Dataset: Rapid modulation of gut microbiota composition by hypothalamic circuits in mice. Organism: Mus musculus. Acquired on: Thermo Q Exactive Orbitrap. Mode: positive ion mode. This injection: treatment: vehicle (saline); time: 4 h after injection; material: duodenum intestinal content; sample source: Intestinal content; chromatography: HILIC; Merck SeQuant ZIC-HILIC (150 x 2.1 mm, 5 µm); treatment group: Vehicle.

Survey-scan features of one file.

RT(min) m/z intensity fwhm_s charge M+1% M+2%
17.35 115.0865 9.7e5 13 - - -
17.35 61.0287 3.9e5 29 - - -
17.35 60.0447 3.7e5 350 - - -
17.35 317.1927 3.1e5 16 - - -
17.35 246.1558 2.7e5 13 - - -
17.35 110.0601 2.5e5 119 - - -
17.35 89.0709 1.7e5 729 - - -
17.35 136.0756 1.5e5 170 - - -
17.35 130.1226 1.4e5 93 - - -
17.35 140.0705 1.2e5 431 - - -
17.35 169.0972 1.2e5 164 - - -
17.35 112.0393 1.1e5 13 - - -
17.35 168.1131 1.0e5 19 - - -
17.35 87.0553 9.0e4 26 - - -
17.35 244.1653 8.7e4 13 - - -
17.35 210.1124 8.6e4 13 - - -
17.35 231.1701 8.4e4 52 - - -
17.35 142.0499 8.0e4 116 - - -
17.35 233.0217 6.5e4 13 - - -
17.35 205.0971 6.5e4 142 - - -
17.35 168.1018 5.8e4 68 - - -
17.35 145.0971 5.5e4 71 - - -
17.35 295.2262 5.2e4 16 - - -
17.35 217.1545 5.2e4 116 - - -
17.35 227.1387 5.1e4 81 - - -
17.35 190.1073 4.8e4 113 - - -
17.35 213.1232 4.5e4 80 - - -
17.35 164.0818 3.8e4 19 - - -
17.35 380.3264 3.7e4 52 - - -
17.35 228.1342 3.6e4 36 - - -
17.35 174.1236 3.6e4 26 - - -
17.35 202.1549 3.6e4 363 - - -
17.35 181.0719 3.5e4 35 - - -
17.41 141.1134 6.3e5 158 - - -
17.41 227.1249 4.2e5 119 1 8 -
17.41 338.1818 2.6e5 13 - - -
17.41 206.0552 1.5e5 116 - - -
17.41 359.2032 6.0e4 13 - - -
17.41 140.1182 5.0e4 13 - - -
17.46 262.1758 9.6e4 16 - - -
